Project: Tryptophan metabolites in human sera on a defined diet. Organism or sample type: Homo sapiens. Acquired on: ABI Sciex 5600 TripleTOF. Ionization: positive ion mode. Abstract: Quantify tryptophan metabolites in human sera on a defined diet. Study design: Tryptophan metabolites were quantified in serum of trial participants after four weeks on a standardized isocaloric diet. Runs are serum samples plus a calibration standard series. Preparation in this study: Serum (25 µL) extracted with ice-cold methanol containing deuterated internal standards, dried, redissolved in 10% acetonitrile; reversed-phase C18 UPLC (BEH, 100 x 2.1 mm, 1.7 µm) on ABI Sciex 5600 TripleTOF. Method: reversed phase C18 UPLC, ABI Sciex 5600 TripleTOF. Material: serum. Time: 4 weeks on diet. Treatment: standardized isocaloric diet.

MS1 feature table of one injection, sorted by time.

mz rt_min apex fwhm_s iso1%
271.224 12.73 5.1e2 9 -
487.352 12.73 4.5e2 16 -
402.396 12.73 4.0e2 18 -
469.379 12.73 3.6e2 14 -
386.373 12.73 3.5e2 14 -
441.303 12.73 3.4e2 14 -
330.305 12.73 2.3e2 18 -
293.318 12.73 1.9e2 11 -
297.277 12.73 1.7e2 18 -
321.285 12.73 1.5e2 28 -
223.157 12.73 1.5e2 39 -
397.361 12.77 1.0e3 9 -
478.362 12.77 9.9e2 11 -
262.283 12.77 6.0e2 9 -
423.292 12.77 2.0e2 25 -
361.251 12.77 1.6e2 12 -
323.186 12.77 1.5e2 30 -
324.330 12.80 6.6e2 23 -
337.240 12.80 2.4e2 41 -
242.312 12.80 1.8e2 28 -
471.402 12.80 1.6e2 21 -
333.248 12.84 4.0e2 30 -
371.363 12.84 2.9e2 30 -
344.290 12.88 1.1e3 9 -
489.383 12.88 9.4e2 11 -
439.381 12.88 6.9e2 9 -
252.263 12.88 6.4e2 14 -
495.321 12.88 5.9e2 11 -
455.323 12.88 4.7e2 16 -
483.414 12.88 4.6e2 14 -
241.281 12.88 4.1e2 21 -
317.326 12.88 3.1e2 21 -
307.190 12.88 2.4e2 51 -
239.264 12.88 1.5e2 28 -
353.291 12.92 6.1e2 32 -
184.093 12.92 6.1e2 11 -
273.288 12.92 4.5e2 9 -
396.293 12.92 4.3e2 16 -
215.205 12.92 3.7e2 18 -
212.189 12.92 3.3e2 44 -
431.367 12.92 2.5e2 23 -
352.261 12.92 2.5e2 14 -
161.148 12.92 2.3e2 14 -
381.320 12.92 2.1e2 30 -
311.260 12.92 1.7e2 21 -
189.184 12.92 1.6e2 18 -
201.186 12.92 1.3e2 9 -
306.240 12.96 6.3e2 16 -
269.208 12.96 3.5e2 30 -
222.172 12.96 1.7e2 53 -
198.172 12.96 1.5e2 25 -
339.310 13.00 1.2e3 14 -
195.159 13.00 7.8e2 12 -
227.226 13.00 6.6e2 9 -
191.200 13.00 6.0e2 9 -
153.143 13.00 5.2e2 23 -
135.130 13.00 3.9e2 23 -
183.157 13.00 3.0e2 12 -
255.187 13.00 2.6e2 30 -
463.403 13.00 2.5e2 16 -
239.117 13.00 2.2e2 30 -
100.965 13.00 2.1e2 28 -
275.232 13.00 2.1e2 16 -
91.061 13.00 2.1e2 32 -
301.178 13.00 1.9e2 30 -
239.229 13.03 9.9e2 9 -
221.215 13.03 8.9e2 9 -
229.171 13.03 7.5e2 11 -
171.119 13.03 7.1e2 11 -
227.190 13.03 6.8e2 9 -
203.201 13.03 4.1e2 16 -
296.258 13.03 2.8e2 23 -
137.146 13.03 2.0e2 18 -
261.159 13.03 1.7e2 21 -
476.356 13.07 8.2e2 16 -
254.277 13.07 8.1e2 25 -
372.392 13.07 6.4e2 9 -
287.220 13.07 6.2e2 12 -
251.230 13.07 5.5e2 16 -
250.245 13.07 3.4e2 9 -
351.257 13.07 2.9e2 12 -
251.157 13.07 2.7e2 18 -
69.049 13.07 2.4e2 53 -
319.225 13.07 1.6e2 14 -
123.093 13.07 1.6e2 23 -
81.076 13.07 1.5e2 25 -
169.104 13.07 1.1e2 23 -
291.192 13.11 6.7e2 18 -
237.174 13.11 5.9e2 18 -
335.262 13.11 5.8e2 51 -
469.349 13.11 5.5e2 21 -
365.277 13.11 2.9e2 21 -
280.268 13.11 2.4e2 28 -
447.292 13.11 1.9e2 16 -
407.379 13.11 1.7e2 21 -
375.262 13.11 1.4e2 18 -
414.323 13.15 1.2e3 18 30
249.213 13.15 9.1e2 11 -
352.290 13.15 7.5e2 14 -
447.334 13.15 5.4e2 25 53
237.211 13.15 3.8e2 14 -
436.401 13.15 2.9e2 11 -
279.130 13.15 2.4e2 25 -
325.277 13.15 1.9e2 18 -
443.403 13.15 1.5e2 11 -
381.283 13.19 1.1e3 18 -
439.327 13.19 6.7e2 14 -
423.287 13.19 6.6e2 16 -
433.386 13.19 4.7e2 9 -
370.301 13.19 4.4e2 28 -
149.147 13.19 4.2e2 9 -
121.112 13.19 2.9e2 67 -
297.278 13.19 2.9e2 14 -
354.308 13.19 2.9e2 23 -
359.772 13.19 2.9e2 9 -
425.270 13.19 2.3e2 21 -
123.128 13.19 2.3e2 21 -
95.093 13.19 2.2e2 51 -
295.189 13.19 1.6e2 23 -
270.311 13.19 1.4e2 32 -
469.853 13.19 1.4e2 18 -
343.328 13.23 9.8e2 55 -
459.240 13.23 9.2e2 16 -
181.178 13.23 8.2e2 14 -
285.240 13.23 7.4e2 11 -
124.098 13.23 6.7e2 41 -
282.279 13.23 5.7e2 9 -
163.166 13.23 5.3e2 14 -
309.242 13.23 4.2e2 34 -
425.819 13.23 3.8e2 11 -
114.101 13.23 3.8e2 41 -
150.143 13.23 3.1e2 44 -
265.210 13.23 3.1e2 37 -
351.331 13.23 3.0e2 16 -
267.228 13.23 2.4e2 16 -
321.245 13.23 2.4e2 32 -
411.295 13.23 2.1e2 18 -
225.211 13.23 2.0e2 51 -
336.172 13.23 2.0e2 57 -
393.309 13.23 1.9e2 18 -
419.296 13.23 1.7e2 14 -
355.154 13.23 1.7e2 37 -
264.301 13.26 1.0e3 9 -
361.281 13.26 2.1e2 16 -
234.120 13.26 2.0e2 28 -
282.313 13.26 1.6e2 37 -
221.178 13.30 8.8e2 14 -
461.363 13.30 7.2e2 9 -
429.334 13.30 7.2e2 12 -
149.075 13.30 5.8e2 9 -
53.016 13.30 5.3e2 21 -
153.106 13.30 2.9e2 32 -
363.298 13.30 2.4e2 18 -
177.182 13.30 1.3e2 32 -
423.255 13.34 1.2e3 12 -
401.271 13.34 9.8e2 9 -
319.283 13.34 9.4e2 23 -
416.269 13.34 7.6e2 14 -
261.252 13.34 7.0e2 18 -
421.387 13.34 5.5e2 14 -
262.256 13.34 4.3e2 14 -
243.239 13.34 3.3e2 21 -
418.300 13.34 2.7e2 16 -
473.882 13.38 1.2e3 14 56
476.863 13.38 1.1e3 16 -
67.033 13.38 9.9e2 30 -
495.898 13.38 9.5e2 12 -
108.090 13.38 6.3e2 34 -
52.021 13.38 5.8e2 51 -
307.226 13.38 4.7e2 30 -
158.170 13.38 2.9e2 7 -
444.360 13.38 2.7e2 28 -
377.279 13.38 2.0e2 18 -
172.151 13.42 1.1e3 9 -
480.370 13.42 1.0e3 21 -
451.864 13.42 8.5e2 16 -
483.358 13.42 8.0e2 25 51
355.307 13.42 7.9e2 12 -
465.366 13.42 7.3e2 9 55
470.429 13.42 7.0e2 9 -
155.123 13.42 6.9e2 12 -
253.246 13.42 6.8e2 14 -
445.389 13.42 6.7e2 16 -
281.206 13.42 6.1e2 9 -
235.233 13.42 3.5e2 11 -
449.347 13.42 3.5e2 25 -
437.308 13.42 3.4e2 25 -
311.185 13.42 2.3e2 11 -
443.351 13.46 1.1e3 11 -
441.354 13.46 7.0e2 41 -
429.848 13.46 6.6e2 11 77
255.261 13.46 5.8e2 11 -
455.432 13.46 4.7e2 21 -
194.137 13.46 4.7e2 14 -
305.195 13.46 4.3e2 48 -
477.419 13.46 3.8e2 11 -
351.223 13.46 3.7e2 37 -
298.308 13.46 3.7e2 16 -
283.297 13.46 3.6e2 25 -
469.382 13.46 3.2e2 16 -
466.381 13.46 3.2e2 14 -
448.407 13.46 3.2e2 9 -
421.838 13.46 2.9e2 14 -
170.136 13.46 2.8e2 14 -
410.342 13.46 2.6e2 16 -
450.417 13.46 2.5e2 14 -
376.292 13.46 1.8e2 14 -
418.857 13.46 1.8e2 9 -
210.134 13.46 1.7e2 18 -
305.248 13.46 1.4e2 16 -
388.294 13.49 1.2e3 14 35
366.345 13.49 1.2e3 9 -
392.338 13.49 9.6e2 30 -
344.358 13.49 8.3e2 11 -
367.345 13.49 6.6e2 23 -
312.293 13.49 6.3e2 16 -
397.351 13.49 5.5e2 7 -
407.832 13.49 5.0e2 11 83
377.300 13.49 4.6e2 9 -
251.193 13.49 4.4e2 14 -
276.265 13.49 4.2e2 18 -
467.434 13.49 4.0e2 16 -
385.357 13.49 3.8e2 25 -
384.363 13.49 3.7e2 23 -
414.285 13.49 3.6e2 21 -
467.373 13.49 3.2e2 16 -
371.362 13.49 3.2e2 25 -
378.309 13.49 3.2e2 18 -
436.399 13.49 3.0e2 23 -
385.814 13.49 2.8e2 9 -
313.182 13.49 2.8e2 30 -
451.433 13.49 1.7e2 16 -
351.346 13.49 1.7e2 21 -
323.301 13.49 1.3e2 14 -
367.255 13.53 6.1e2 14 -
464.376 13.53 5.7e2 23 -
435.327 13.53 4.5e2 9 -
211.135 13.53 3.6e2 14 -
401.392 13.53 3.5e2 21 -
159.154 13.53 3.4e2 9 -
279.413 13.53 1.8e2 21 -
229.170 13.57 1.0e3 11 -
275.232 13.57 7.4e2 14 -
333.246 13.57 3.0e2 21 -
179.198 13.57 1.8e2 28 -
239.265 13.57 1.6e2 16 -
277.249 13.61 9.1e2 25 -
364.329 13.61 9.0e2 21 38
423.406 13.61 7.5e2 18 -
497.340 13.61 7.0e2 14 -
269.243 13.61 5.8e2 14 -
200.187 13.61 5.6e2 41 -
212.225 13.61 5.3e2 12 -
370.402 13.61 5.0e2 28 -
351.261 13.61 4.2e2 30 -
299.295 13.61 4.1e2 23 -
324.329 13.61 3.6e2 21 -
366.779 13.61 3.5e2 11 -
435.409 13.61 3.2e2 9 -
227.189 13.61 2.8e2 14 -
183.158 13.61 2.2e2 30 -
386.317 13.61 1.5e2 14 -
361.319 13.65 1.1e3 11 -
385.323 13.65 1.0e3 16 -
340.328 13.65 7.5e2 14 -
367.291 13.65 6.1e2 11 -
380.324 13.65 6.1e2 14 -
494.893 13.65 5.8e2 11 -
365.239 13.65 5.7e2 14 -
255.226 13.65 5.2e2 12 -
223.194 13.65 5.0e2 16 -
311.262 13.65 4.4e2 21 -
309.243 13.65 3.4e2 18 -
323.260 13.65 3.2e2 39 -
409.358 13.65 3.1e2 16 -
347.262 13.65 3.0e2 23 -
405.387 13.65 2.9e2 21 -
369.298 13.65 2.6e2 16 -
175.166 13.65 2.0e2 12 -
343.287 13.65 1.7e2 21 -
214.204 13.69 1.2e3 9 -
291.684 13.69 1.0e3 12 -
447.881 13.69 5.8e2 9 -
469.897 13.69 5.7e2 9 -
197.175 13.69 5.2e2 9 -
465.384 13.69 4.3e2 16 -
491.915 13.69 3.9e2 11 -
466.680 13.69 3.0e2 9 -
451.325 13.72 7.5e2 23 -
244.219 13.72 7.1e2 7 -
226.205 13.72 5.6e2 14 -
343.375 13.72 3.7e2 21 -
179.162 13.72 3.6e2 16 -
266.204 13.72 3.5e2 18 -
211.193 13.72 3.4e2 16 -
212.189 13.72 3.3e2 7 -
395.382 13.72 2.4e2 18 -
209.176 13.72 2.2e2 46 -
371.364 13.72 2.1e2 16 -
198.206 13.72 2.0e2 21 -
329.271 13.72 1.7e2 39 -
113.142 13.72 1.7e2 44 -
173.151 13.72 1.3e2 9 -
417.820 13.76 1.1e3 16 -
460.343 13.76 8.3e2 16 -
414.841 13.76 6.6e2 14 -
425.865 13.76 4.2e2 9 -
81.076 13.76 1.4e2 23 -
208.195 13.76 1.2e2 16 -
483.311 13.80 2.1e2 18 -
288.669 13.84 1.2e3 16 44
406.327 13.84 7.5e2 11 -
289.667 13.84 5.9e2 16 -
256.261 13.88 9.2e2 9 -
278.243 13.88 8.2e2 18 -
467.418 13.88 8.0e2 7 -
295.299 13.88 7.8e2 23 -
282.312 13.88 7.5e2 14 -
322.311 13.88 4.6e2 11 -
383.343 13.88 3.7e2 30 -
392.825 13.88 3.2e2 9 -
351.331 13.88 3.1e2 25 49
153.106 13.88 2.9e2 16 -
301.252 13.88 2.7e2 21 -
123.128 13.88 1.8e2 25 -
279.128 13.88 1.7e2 18 -
220.137 13.88 1.3e2 41 -
313.312 13.92 1.1e3 7 -
471.353 13.92 1.1e3 11 -
486.365 13.92 6.2e2 16 -
384.309 13.92 6.1e2 16 -
307.301 13.92 5.2e2 14 -
55.045 13.92 5.1e2 18 -
277.248 13.92 4.9e2 21 -
469.700 13.92 4.1e2 9 -
362.294 13.92 4.1e2 9 -
169.140 13.92 3.6e2 28 -
499.054 13.92 3.4e2 9 -
484.711 13.92 3.2e2 11 -
284.294 13.92 3.0e2 14 -
345.323 13.92 2.2e2 18 -
130.062 13.92 1.9e2 30 -
498.922 13.95 9.6e2 9 -
184.094 13.95 7.1e2 14 -
240.127 13.95 6.5e2 11 -
313.277 13.95 4.3e2 14 -
189.169 13.95 2.2e2 21 -
312.293 13.95 2.1e2 9 -
275.168 13.95 2.1e2 14 -
281.210 13.95 1.4e2 16 -
172.151 13.99 1.1e3 9 -
194.137 13.99 9.5e2 18 -
155.122 13.99 8.3e2 16 -
379.257 13.99 7.3e2 9 -
476.906 13.99 7.2e2 12 -
485.419 13.99 5.9e2 12 -
441.996 13.99 5.8e2 9 -
341.354 13.99 5.5e2 11 -
364.329 13.99 5.2e2 16 -
415.324 13.99 5.0e2 11 -
109.110 13.99 4.1e2 18 -
487.405 13.99 4.0e2 18 -
170.135 13.99 4.0e2 14 -
203.186 13.99 3.6e2 16 -
405.318 13.99 2.9e2 12 -
411.387 13.99 2.7e2 18 -
310.276 13.99 2.1e2 14 -
409.326 13.99 2.0e2 18 -
163.128 13.99 1.0e2 18 -
343.329 14.03 1.2e3 21 32
463.349 14.03 7.5e2 9 -
381.271 14.03 7.3e2 11 -
236.196 14.03 6.8e2 7 -
474.371 14.03 6.1e2 16 -
247.220 14.03 5.8e2 12 -
223.194 14.03 5.0e2 16 -
463.402 14.03 4.3e2 14 -
463.292 14.03 4.1e2 12 -
423.329 14.03 3.7e2 9 -
181.178 14.03 3.6e2 28 -
199.191 14.03 3.1e2 23 -
427.374 14.03 3.1e2 25 -
329.312 14.03 3.0e2 32 43
370.302 14.03 2.9e2 16 -
305.272 14.03 2.9e2 34 -
163.165 14.03 2.6e2 21 -
284.257 14.03 2.3e2 18 -
411.334 14.03 2.2e2 28 -
270.311 14.03 2.2e2 23 -
145.137 14.03 2.1e2 34 -
243.239 14.03 1.8e2 21 -
115.122 14.03 1.7e2 23 -
136.075 14.03 1.5e2 18 -
260.190 14.03 1.3e2 14 -
435.352 14.07 1.2e3 7 52
443.866 14.07 1.2e3 9 48
257.205 14.07 9.8e2 12 -
293.241 14.07 7.6e2 11 -
253.246 14.07 6.0e2 9 -
454.890 14.07 5.5e2 12 71
